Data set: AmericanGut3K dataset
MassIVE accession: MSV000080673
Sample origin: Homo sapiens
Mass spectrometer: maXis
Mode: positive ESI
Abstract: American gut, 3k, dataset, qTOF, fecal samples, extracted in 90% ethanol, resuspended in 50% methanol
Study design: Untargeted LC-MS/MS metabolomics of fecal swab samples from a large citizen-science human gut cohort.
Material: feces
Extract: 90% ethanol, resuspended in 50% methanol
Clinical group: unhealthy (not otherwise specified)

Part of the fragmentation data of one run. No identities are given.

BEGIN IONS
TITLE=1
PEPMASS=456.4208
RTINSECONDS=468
109.102 11
113.862 14
121.105 7
151.149 10
164.962 8
173.068 10
175.152 6
177.130 9
178.953 7
207.132 10
219.209 6
222.118 6
240.086 7
257.220 7
259.242 9
285.257 8
302.261 9
367.286 5
375.323 6
376.298 6
377.203 6
411.276 6
423.363 11
437.303 6
439.359 6
441.268 6
446.321 8
453.319 9
453.423 47
454.312 13
454.423 12
454.448 14
456.417 100
END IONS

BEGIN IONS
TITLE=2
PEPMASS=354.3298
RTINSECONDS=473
75.026 10
77.023 9
94.995 7
97.037 9
99.065 8
101.040 6
107.054 4
117.053 10
117.074 8
118.078 8
135.081 5
145.102 5
161.135 5
181.131 9
254.143 8
267.250 7
313.290 23
314.298 23
315.306 5
316.094 5
331.304 100
332.322 9
338.347 5
349.319 20
END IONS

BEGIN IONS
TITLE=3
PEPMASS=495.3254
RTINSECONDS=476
87.048 12
89.059 10
98.984 16
99.079 4
111.118 4
113.092 4
117.097 6
124.081 6
133.088 8
137.012 4
149.134 8
167.095 6
177.114 7
188.070 4
206.878 4
210.115 4
221.144 9
307.036 5
311.186 7
311.294 79
312.298 10
334.200 5
349.266 4
433.334 6
483.100 4
492.217 4
493.168 4
493.352 6
493.455 5
493.533 4
495.325 100
END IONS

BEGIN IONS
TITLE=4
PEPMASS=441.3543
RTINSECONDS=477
83.086 7
119.087 10
121.102 9
177.109 9
183.112 7
190.156 10
197.133 8
210.923 5
283.260 8
311.303 12
312.299 6
383.315 15
384.264 6
420.263 6
421.272 6
422.449 8
436.072 7
438.411 14
439.412 20
441.361 100
END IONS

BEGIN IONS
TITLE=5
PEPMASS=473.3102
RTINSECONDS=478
84.082 7
89.058 15
95.090 10
98.989 14
115.115 15
117.094 9
128.116 7
131.070 8
133.081 6
135.040 5
165.160 4
173.154 6
177.113 10
178.055 6
204.139 6
233.175 8
235.960 7
254.246 7
290.339 8
300.054 5
311.130 5
311.296 54
312.300 5
340.211 9
345.157 8
413.378 5
419.244 5
427.265 7
457.352 10
470.347 8
470.442 18
470.781 6
471.327 60
471.387 6
471.457 14
473.313 100
END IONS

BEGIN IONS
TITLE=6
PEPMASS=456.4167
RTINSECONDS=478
119.086 8
126.093 6
133.103 4
187.032 5
221.209 5
224.103 7
234.883 6
284.277 4
436.252 4
438.415 7
442.406 4
453.414 17
454.164 6
454.301 5
454.413 6
454.450 7
456.420 100
END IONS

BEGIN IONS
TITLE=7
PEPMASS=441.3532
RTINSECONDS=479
98.109 7
116.992 6
145.081 5
151.077 4
232.102 5
267.272 3
286.819 4
295.123 7
311.295 5
312.291 4
360.342 4
383.333 5
406.349 3
407.372 4
411.093 4
420.400 4
438.407 10
438.506 4
439.243 6
439.287 8
441.353 100
END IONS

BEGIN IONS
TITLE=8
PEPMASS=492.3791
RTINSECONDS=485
85.103 12
87.045 8
147.067 14
149.137 12
155.012 10
163.099 9
221.173 10
259.159 8
283.263 7
284.268 12
311.297 100
312.074 6
312.298 43
313.298 8
319.266 6
362.286 7
395.313 6
429.347 7
434.279 5
466.382 5
475.368 5
478.438 5
489.354 9
END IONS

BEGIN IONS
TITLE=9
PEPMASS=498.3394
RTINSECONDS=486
98.987 35
121.103 62
122.097 29
123.118 82
125.059 42
133.104 49
141.164 38
148.089 31
149.137 40
171.093 62
175.155 42
201.163 47
206.209 56
221.226 42
224.918 44
231.087 96
234.227 29
273.167 53
290.201 33
343.842 42
369.355 100
370.358 36
378.351 29
387.346 40
394.178 44
419.748 51
433.355 53
439.340 38
440.264 58
481.441 45
483.094 44
483.454 55
496.199 44
496.445 35
END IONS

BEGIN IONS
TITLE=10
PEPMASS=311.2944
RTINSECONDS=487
88.076 2
97.100 2
157.102 3
157.186 2
225.098 2
239.135 2
268.305 2
270.276 4
271.284 2
274.088 2
293.275 2
309.279 2
309.312 4
311.296 100
END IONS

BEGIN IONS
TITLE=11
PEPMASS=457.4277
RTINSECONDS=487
82.074 29
159.120 33
189.110 24
197.960 25
217.151 24
220.985 19
231.146 25
235.244 22
242.147 23
303.304 25
315.071 24
367.374 29
389.276 18
401.099 21
438.422 27
443.263 17
454.311 17
454.413 34
455.417 17
457.427 100
END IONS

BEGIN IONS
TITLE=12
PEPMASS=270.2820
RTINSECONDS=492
86.106 3
109.104 2
144.090 2
233.190 2
254.234 2
270.280 100
END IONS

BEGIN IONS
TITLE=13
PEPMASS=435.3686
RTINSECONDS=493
80.974 3
85.103 5
98.984 100
116.994 5
193.099 4
213.009 5
311.254 3
311.296 57
312.295 10
312.332 3
END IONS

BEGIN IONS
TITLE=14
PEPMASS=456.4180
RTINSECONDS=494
104.073 6
105.072 6
131.087 3
138.875 3
147.120 3
161.130 5
174.061 3
197.134 4
209.221 3
231.217 5
254.226 4
279.190 4
283.258 4
286.827 4
289.165 4
295.231 4
311.282 7
325.273 3
421.379 4
453.423 16
454.354 7
454.430 19
454.469 5
456.424 100
END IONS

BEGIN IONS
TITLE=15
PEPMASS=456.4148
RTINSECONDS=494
97.094 4
123.083 3
133.085 3
135.115 8
152.144 7
165.091 4
179.936 3
191.080 6
200.208 4
201.241 4
210.090 3
229.201 4
247.146 4
252.175 4
259.118 4
289.177 3
306.259 6
311.083 6
311.296 13
312.304 5
387.232 4
401.212 4
410.206 4
415.262 6
421.372 4
428.756 4
429.230 3
434.749 5
439.394 9
440.393 5
441.365 4
453.051 3
453.422 25
454.240 3
454.425 26
456.420 100
END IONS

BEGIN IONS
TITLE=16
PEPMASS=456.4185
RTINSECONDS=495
109.067 5
143.106 4
162.105 4
178.131 4
190.903 4
191.168 4
199.150 4
230.167 3
255.214 4
280.268 4
289.160 3
293.225 3
310.223 4
311.301 3
315.301 3
317.290 4
371.295 4
371.335 2
437.318 3
439.393 6
453.332 2
453.425 10
454.432 12
454.912 3
456.420 100
END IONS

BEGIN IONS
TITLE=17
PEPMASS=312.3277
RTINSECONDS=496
311.130 5
311.293 30
312.244 4
312.328 100
END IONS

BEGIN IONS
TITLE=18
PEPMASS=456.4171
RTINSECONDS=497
86.111 2
95.048 2
109.066 5
126.093 2
140.107 2
149.132 2
163.110 2
177.940 2
217.189 2
299.251 2
319.804 3
326.798 2
329.104 3
339.317 2
353.233 2
429.891 3
438.409 3
439.411 2
440.402 2
453.421 14
454.426 13
456.420 100
END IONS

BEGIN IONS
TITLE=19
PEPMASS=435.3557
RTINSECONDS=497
85.103 4
98.985 100
116.997 14
157.124 3
197.014 4
199.009 3
265.090 3
281.109 3
311.296 11
433.307 6
END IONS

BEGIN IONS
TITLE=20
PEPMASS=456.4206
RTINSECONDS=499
97.082 3
98.985 2
106.052 3
125.134 2
147.126 3
188.045 2
192.113 2
201.124 4
206.199 3
212.143 3
217.200 2
228.142 2
263.995 2
265.163 3
269.294 2
301.176 2
311.288 3
328.293 2
362.266 2
397.281 2
399.301 4
409.065 2
411.276 3
415.293 3
421.395 3
436.409 4
438.425 3
439.396 2
439.463 2
441.896 4
451.918 3
453.316 3
453.416 10
454.344 2
454.414 11
456.421 100
END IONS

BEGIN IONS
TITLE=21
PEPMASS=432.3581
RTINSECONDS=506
98.985 100
109.102 7
111.110 5
116.994 5
128.119 7
135.078 6
147.081 7
153.091 8
164.088 6
167.072 20
180.980 10
189.095 8
190.094 7
191.108 26
194.032 9
195.000 6
198.014 11
198.991 6
215.005 13
215.986 5
217.192 7
221.094 6
228.996 14
229.795 5
247.002 7
265.211 5
267.152 7
267.178 6
268.283 11
297.094 10
298.107 7
323.278 9
389.335 7
429.328 6
430.200 7
430.386 10
END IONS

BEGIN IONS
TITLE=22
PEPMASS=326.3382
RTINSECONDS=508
249.192 4
271.200 3
284.295 100
285.301 5
286.948 4
287.212 4
296.289 4
324.322 6
326.342 22
END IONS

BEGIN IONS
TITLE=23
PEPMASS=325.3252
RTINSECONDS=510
97.099 4
98.982 3
129.072 6
131.088 3
185.234 3
191.130 5
200.940 5
239.082 3
284.200 4
284.292 100
285.297 19
291.149 3
END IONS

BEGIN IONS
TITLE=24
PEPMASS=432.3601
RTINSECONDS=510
81.071 8
95.089 8
98.984 100
101.950 5
111.116 6
116.995 9
145.068 6
153.170 5
157.102 9
165.093 4
167.072 9
180.982 8
191.113 11
192.098 8
196.980 6
197.011 8
198.981 9
203.104 5
214.986 14
216.981 7
229.006 4
265.265 6
267.166 8
274.921 5
327.090 5
351.208 7
357.216 6
412.443 6
414.381 6
415.212 6
429.267 6
430.285 8
430.337 8
430.387 9
430.437 11
432.362 14
END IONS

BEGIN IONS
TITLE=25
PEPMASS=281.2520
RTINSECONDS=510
83.086 100
84.081 74
87.013 46
97.102 34
107.085 47
123.117 35
137.096 44
179.178 47
181.163 66
192.891 38
198.182 35
211.173 29
236.085 28
266.280 37
END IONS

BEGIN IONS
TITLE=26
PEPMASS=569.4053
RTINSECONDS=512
80.116 3
81.032 4
83.087 3
86.062 2
89.059 3
115.111 4
116.117 3
133.083 3
135.120 3
143.088 4
157.104 3
173.154 8
174.152 4
175.136 4
175.162 2
192.129 4
195.114 2
202.162 3
211.086 3
231.199 6
233.173 6
247.190 3
272.176 3
275.111 3
311.311 3
337.999 4
390.329 3
437.374 3
527.414 3
566.327 3
566.416 8
566.575 5
567.405 2
567.486 6
567.866 4
569.400 100
END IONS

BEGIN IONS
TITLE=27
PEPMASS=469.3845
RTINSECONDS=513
81.073 4
121.100 5
145.023 4
149.137 9
151.150 6
171.102 4
173.136 4
177.156 5
189.138 5
219.218 6
302.989 5
311.308 5
323.968 4
332.343 4
339.285 4
350.348 8
465.831 4
466.292 4
466.439 3
466.552 6
467.282 4
467.328 6
467.428 22
467.513 4
467.809 6
469.384 100
END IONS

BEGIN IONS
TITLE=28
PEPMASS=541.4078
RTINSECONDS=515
87.043 10
133.094 5
141.176 7
159.149 6
179.178 4
186.124 5
249.043 3
252.265 4
256.262 7
257.126 4
263.078 5
265.215 5
266.995 4
280.265 4
281.319 4
282.278 8
283.263 4
284.257 4
300.192 8
300.301 4
311.288 8
312.294 10
371.310 4
386.378 4
435.824 4
449.023 3
500.423 4
503.428 10
510.323 5
511.386 3
522.494 4
526.527 7
538.380 12
538.540 8
539.542 8
541.409 100
END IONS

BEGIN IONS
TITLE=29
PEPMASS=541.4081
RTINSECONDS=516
87.044 27
99.079 8
133.090 8
142.034 16
177.104 8
199.123 12
200.125 9
203.130 8
204.133 9
222.928 10
250.251 10
252.265 8
256.267 11
268.151 9
275.182 8
281.294 21
283.228 10
283.269 15
291.223 9
294.214 11
307.215 10
313.297 8
370.354 13
373.104 10
386.372 13
420.247 10
497.503 10
524.450 12
525.530 12
538.395 11
538.548 12
538.835 10
538.875 42
539.262 9
539.431 11
541.410 100
END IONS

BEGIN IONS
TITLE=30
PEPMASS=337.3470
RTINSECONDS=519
81.074 15
85.104 32
88.077 11
89.063 15
93.070 23
97.100 13
110.105 15
125.133 17
129.145 21
139.115 16
142.124 14
163.140 23
194.093 13
254.257 13
268.262 12
321.318 26
337.350 100
END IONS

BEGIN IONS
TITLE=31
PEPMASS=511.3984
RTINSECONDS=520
85.103 3
95.085 3
98.103 3
111.120 4
117.089 3
121.099 3
127.151 5
128.142 3
133.077 4
142.027 3
151.151 3
157.125 3
177.113 2
181.200 2
184.158 3
204.127 3
219.215 3
253.225 3
256.267 3
267.168 3
276.203 2
282.255 4
283.259 5
311.165 3
331.143 4
331.283 4
345.157 4
351.251 3
360.321 3
381.338 3
505.934 3
508.549 17
509.394 3
509.545 14
509.584 6
511.400 100
END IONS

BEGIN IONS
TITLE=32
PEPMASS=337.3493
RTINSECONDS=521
81.070 18
83.089 12
95.083 15
99.044 7
99.117 15
109.100 10
111.081 10
113.057 6
125.098 10
142.126 7
149.136 9
151.149 11
165.161 7
171.137 7
177.162 8
212.239 6
255.867 6
303.297 9
321.313 11
327.907 9
337.349 100
END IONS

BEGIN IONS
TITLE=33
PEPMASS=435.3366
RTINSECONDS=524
98.985 100
116.996 16
267.175 8
433.298 13
END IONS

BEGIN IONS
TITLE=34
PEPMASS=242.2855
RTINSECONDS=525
85.065 2
85.104 13
242.286 100
END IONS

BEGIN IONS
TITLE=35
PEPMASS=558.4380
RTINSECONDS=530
75.046 9
79.066 11
81.030 14
81.071 9
98.985 14
115.079 10
117.091 46
124.087 100
133.081 9
141.964 10
144.092 8
177.131 12
185.117 10
186.124 30
187.142 8
191.183 9
201.161 8
203.132 15
224.062 9
231.168 9
233.176 10
238.897 8
250.067 9
253.191 10
298.233 9
310.060 9
311.291 10
312.296 8
435.358 18
487.323 9
515.308 20
542.296 10
542.478 15
555.431 23
556.362 9
556.481 13
END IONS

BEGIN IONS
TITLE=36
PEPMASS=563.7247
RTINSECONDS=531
81.073 8
101.062 12
115.079 10
117.091 48
119.090 9
139.099 11
155.108 10
175.130 23
233.175 9
244.162 11
255.170 11
263.239 10
273.183 9
281.296 17
282.281 90
283.290 18
284.297 9
291.209 9
299.311 9
302.206 14
309.327 19
310.310 78
311.312 15
327.305 9
341.192 11
380.249 10
443.305 13
515.310 13
525.856 9
547.574 11
560.388 19
560.474 21
561.323 100
561.383 16
561.475 14
562.038 13
END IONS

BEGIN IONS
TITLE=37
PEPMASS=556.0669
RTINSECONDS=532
81.032 10
99.083 16
108.084 11
115.076 12
117.092 98
124.088 100
125.090 9
133.103 10
137.133 11
147.072 9
149.135 17
157.106 11
175.130 12
185.191 12
186.126 20
190.907 9
195.132 11
204.151 10
215.147 12
233.174 21
244.168 11
260.189 9
261.189 10
273.696 11
278.216 9
292.263 11
302.206 11
303.208 11
312.292 11
353.056 13
371.223 12
479.290 10
513.462 12
524.714 13
553.285 16
553.355 10
END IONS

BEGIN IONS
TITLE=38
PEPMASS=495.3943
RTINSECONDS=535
80.974 4
98.959 5
98.985 100
116.994 7
267.170 23
435.364 13
435.417 4
436.356 5
457.348 8
458.355 3
492.455 4
END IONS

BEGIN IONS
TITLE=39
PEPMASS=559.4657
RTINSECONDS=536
75.045 7
81.031 11
117.091 23
118.093 6
124.087 100
125.083 8
135.122 8
157.123 6
166.130 10
175.135 13
186.124 8
203.130 7
215.137 12
219.210 6
233.177 11
244.168 7
279.237 9
285.224 6
306.256 6
313.189 11
329.303 8
331.213 11
346.256 7
348.299 7
411.357 7
432.149 6
435.363 8
489.386 11
511.473 9
518.131 7
523.453 8
545.508 6
556.419 7
557.274 10
557.465 13
559.471 44
END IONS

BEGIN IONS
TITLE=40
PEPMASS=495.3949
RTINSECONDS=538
98.985 100
116.994 14
267.172 24
268.185 3
435.359 23
436.366 6
457.350 11
492.455 4
493.238 4
493.545 4
END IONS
